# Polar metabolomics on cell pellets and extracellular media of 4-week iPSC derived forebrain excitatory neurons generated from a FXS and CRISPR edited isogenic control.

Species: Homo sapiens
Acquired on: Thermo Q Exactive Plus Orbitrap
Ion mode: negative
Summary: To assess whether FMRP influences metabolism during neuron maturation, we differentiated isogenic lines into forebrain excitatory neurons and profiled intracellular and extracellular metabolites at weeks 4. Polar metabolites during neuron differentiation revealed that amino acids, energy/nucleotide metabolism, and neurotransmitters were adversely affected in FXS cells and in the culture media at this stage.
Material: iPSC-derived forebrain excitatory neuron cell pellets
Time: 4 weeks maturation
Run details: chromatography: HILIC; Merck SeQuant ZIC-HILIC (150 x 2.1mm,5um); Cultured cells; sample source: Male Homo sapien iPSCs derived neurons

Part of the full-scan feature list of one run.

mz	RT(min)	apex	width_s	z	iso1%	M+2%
106.040	0.21	5.5e6	16	-	-	-
106.040	0.35	5.6e6	7	-	-	-
106.040	0.76	8.0e6	6	-	-	-
132.056	0.89	2.2e6	25	-	-	-
91.029	0.93	1.4e6	20	-	-	-
106.040	1.23	1.1e7	25	-	-	-
132.056	1.27	3.6e6	17	-	-	-
120.056	1.27	1.7e6	41	-	-	-
106.040	1.42	1.6e7	9	-	-	-
83.024	1.47	4.5e6	22	-	-	-
132.056	1.49	4.1e6	9	-	-	-
92.024	1.49	1.3e6	17	-	-	-
123.055	1.49	1.3e6	15	-	-	-
107.035	1.61	2.9e7	6	-	-	-
83.024	1.61	1.8e7	4	1	3	3
91.029	1.61	1.1e7	6	-	-	-
130.040	1.61	5.9e6	6	-	-	-
92.024	1.61	5.8e6	4	1	4	-
122.035	1.61	5.1e6	6	-	-	-
121.051	1.61	5.0e6	4	-	-	-
136.051	1.61	4.9e6	6	1	5	-
107.043	1.61	3.9e6	6	1	9	-
99.019	1.61	3.6e6	6	-	-	-
95.024	1.61	2.9e6	6	-	-	-
98.024	1.61	2.7e6	22	-	-	-
108.019	1.61	2.2e6	6	-	-	-
125.035	1.61	1.8e6	6	-	-	-
111.019	1.61	1.6e6	6	-	-	-
158.046	1.61	1.6e6	6	-	-	-
200.094	1.61	1.5e6	6	-	-	-
76.003	1.61	1.5e6	6	-	-	-
123.019	1.61	1.5e6	6	-	-	-
225.089	1.61	1.4e6	3	-	-	-
138.030	1.61	1.2e6	6	-	-	-
96.008	1.61	1.2e6	16	-	-	-
116.927	1.64	1.6e7	4	-	-	-
162.959	1.64	2.2e6	6	-	-	-
122.967	1.64	1.8e6	6	-	-	-
194.905	1.64	1.4e6	6	-	-	-
121.051	1.73	2.1e6	9	-	-	-
106.040	1.76	2.8e7	7	-	-	-
83.024	1.88	1.5e7	6	-	-	-
94.003	1.88	1.4e6	6	-	-	-
325.185	1.90	3.7e6	10	1	19	5
885.552	1.90	1.5e6	9	1	54	-
485.283	1.90	1.3e6	10	1	27	5
283.265	1.93	5.0e7	10	1	19	2
311.169	1.93	5.9e6	9	1	18	4
265.148	1.93	4.7e6	9	1	15	6
277.145	1.93	4.5e6	10	1	18	-
297.153	1.93	3.3e6	10	1	19	6
131.035	1.95	8.2e6	16	1	5	-
198.078	1.95	2.4e6	34	-	-	-
187.062	1.95	2.0e6	6	-	-	-
213.089	1.95	2.0e6	31	-	-	-
202.073	1.95	1.9e6	6	-	-	-
158.046	1.95	1.6e6	6	-	-	-
225.089	1.95	1.6e6	3	-	-	-
214.073	1.95	1.3e6	35	-	-	-
155.035	1.95	1.3e6	11	-	-	-
255.233	1.97	5.3e7	11	1	18	1
239.060	1.97	5.2e6	15	1	3	10
223.028	1.97	2.8e6	14	-	-	-
313.079	1.97	2.4e6	15	-	-	-
268.069	1.98	1.3e6	8	1	8	8
165.040	2.00	7.0e6	18	-	-	-
252.074	2.00	5.0e6	10	1	10	9
227.202	2.00	3.9e6	10	1	14	-
248.080	2.00	1.7e6	9	2	18	-
91.021	2.00	1.6e6	17	-	-	-
269.213	2.00	1.3e6	10	1	21	-
236.096	2.02	1.7e7	9	1	11	4
792.541	2.02	1.5e6	20	-	-	-
241.217	2.02	1.4e6	12	1	20	-
213.186	2.02	1.2e6	11	-	-	-
293.176	2.02	4.6e6	9	1	19	3
374.245	2.02	3.0e6	10	1	23	3
205.159	2.04	1.5e6	14	1	16	-
199.170	2.07	5.0e6	11	1	12	-
249.150	2.07	2.3e6	10	1	10	-
269.140	2.07	2.0e6	10	1	15	-
211.134	2.09	2.6e6	11	1	12	-
237.150	2.09	1.4e6	10	1	13	-
185.154	2.09	1.3e6	11	-	-	-
468.130	2.11	4.3e7	8	1	20	4
236.079	2.11	5.0e6	8	1	10	9
171.138	2.11	2.6e6	11	1	12	-
209.154	2.11	1.6e6	10	1	15	-
253.145	2.12	2.8e6	9	1	15	-
188.111	2.14	4.0e6	10	1	11	4
820.573	2.14	1.8e6	25	-	-	-
157.123	2.18	6.5e6	13	1	9	-
132.056	2.21	1.3e7	18	1	8	-
118.040	2.21	5.8e6	18	-	-	-
130.040	2.21	5.5e6	27	-	-	-
157.051	2.21	5.3e6	27	-	-	-
171.067	2.21	5.1e6	27	-	-	-
121.051	2.21	5.0e6	18	-	-	-
133.051	2.21	4.8e6	18	-	-	-
136.051	2.21	4.1e6	11	1	7	-
159.067	2.21	4.1e6	18	-	-	-
163.062	2.21	3.7e6	18	1	8	-
172.062	2.21	2.5e6	18	-	-	-
162.066	2.21	2.5e6	18	-	-	-
189.078	2.21	2.1e6	27	-	-	-
173.046	2.21	1.8e6	28	-	-	-
210.078	2.21	1.7e6	16	-	-	-
133.040	2.21	1.6e6	18	-	-	-
160.051	2.21	1.6e6	18	-	-	-
161.046	2.21	1.6e6	18	-	-	-
119.024	2.21	1.6e6	18	-	-	-
190.073	2.21	1.5e6	18	-	-	-
185.082	2.21	1.5e6	18	-	-	-
216.089	2.21	1.5e6	18	-	-	-
225.089	2.21	1.4e6	6	-	-	-
200.094	2.21	1.4e6	16	-	-	-
183.067	2.21	1.3e6	34	-	-	-
135.055	2.21	1.3e6	27	-	-	-
201.078	2.21	1.2e6	20	-	-	-
107.035	2.23	2.4e7	18	1	4	-
145.051	2.23	1.1e7	27	1	7	-
120.056	2.23	5.8e6	27	1	7	-
134.035	2.23	5.4e6	18	-	-	-
105.045	2.23	5.1e6	27	-	-	-
148.051	2.23	4.9e6	20	-	-	-
82.029	2.23	4.4e6	27	-	-	-
186.078	2.23	3.4e6	18	-	-	-
147.067	2.23	3.2e6	21	-	-	-
124.051	2.23	3.1e6	25	-	-	-
177.091	2.23	2.3e6	18	1	12	-
146.071	2.23	2.1e6	27	-	-	-
149.046	2.23	2.0e6	18	-	-	-
173.083	2.23	2.0e6	25	-	-	-
116.024	2.23	1.5e6	16	-	-	-
83.024	2.26	1.3e7	16	1	3	-
143.107	2.26	3.6e6	14	1	9	-
86.023	2.26	1.9e6	23	-	-	-
111.055	2.26	1.7e6	25	-	-	-
114.019	2.26	1.5e6	14	-	-	-
199.116	2.30	2.6e6	17	1	11	-
242.176	2.30	2.1e6	7	1	15	-
106.040	2.35	5.2e7	14	1	6	-
109.040	2.35	1.2e7	28	1	5	-
91.029	2.35	8.3e6	27	-	-	-
92.024	2.35	4.9e6	21	-	-	-
136.051	2.35	3.8e6	14	1	6	-
150.066	2.35	3.6e6	27	-	-	-
82.040	2.35	3.5e6	18	-	-	-
123.055	2.35	3.4e6	27	1	5	-
81.044	2.35	3.0e6	28	-	-	-
90.008	2.35	2.8e6	18	-	-	-
110.035	2.35	2.5e6	18	-	-	-
144.056	2.35	2.4e6	18	-	-	-
93.008	2.35	2.0e6	25	-	-	-
108.019	2.35	2.0e6	18	-	-	-
121.040	2.35	1.9e6	28	-	-	-
138.066	2.35	1.7e6	18	-	-	-
108.056	2.35	1.6e6	27	-	-	-
125.035	2.35	1.6e6	17	-	-	-
146.035	2.35	1.5e6	18	-	-	-
96.055	2.35	1.3e6	17	-	-	-
111.019	2.35	1.3e6	18	-	-	-
137.035	2.35	1.3e6	20	-	-	-
164.046	2.35	1.2e6	18	-	-	-
175.062	2.37	2.8e6	27	-	-	-
177.078	2.37	1.9e6	18	-	-	-
184.062	2.37	1.4e6	18	-	-	-
129.091	2.40	3.5e6	9	1	8	-
556.234	2.40	1.6e6	5	1	27	-
129.055	2.42	5.2e6	11	1	8	-
115.075	2.42	4.8e6	14	-	-	-
398.088	2.43	1.3e7	10	1	16	2
135.044	2.44	2.8e7	20	1	8	-
134.006	2.44	1.3e7	23	1	7	4
180.033	2.44	3.1e6	24	1	6	5
196.010	2.44	2.8e6	20	1	6	10
118.903	2.44	1.2e6	20	-	-	-
213.964	2.47	1.3e7	17	1	8	9
283.119	2.47	1.6e6	16	1	16	-
101.060	2.93	7.1e6	26	-	-	-
353.049	3.09	1.4e6	21	-	-	-
121.028	3.17	1.0e7	30	1	8	-
183.066	3.33	1.8e6	20	-	-	-
130.040	3.36	1.3e6	12	-	-	-
106.040	3.41	1.5e7	6	-	-	-
82.029	3.45	1.9e6	17	-	-	-
107.035	3.48	1.2e7	22	1	5	-
83.024	3.48	6.4e6	16	1	3	-
109.040	3.48	6.1e6	24	1	5	-
132.056	3.48	5.8e6	23	-	-	-
145.051	3.48	5.1e6	14	1	9	4
91.029	3.48	4.5e6	20	1	5	-
131.035	3.48	3.4e6	16	1	6	22
120.056	3.48	2.7e6	20	1	7	4
134.035	3.48	2.7e6	17	1	6	-
130.040	3.48	2.6e6	16	1	7	8
105.045	3.48	2.6e6	22	1	9	69
118.040	3.48	2.4e6	20	1	8	-
157.051	3.48	2.3e6	16	1	8	-
148.051	3.48	2.3e6	16	1	8	-
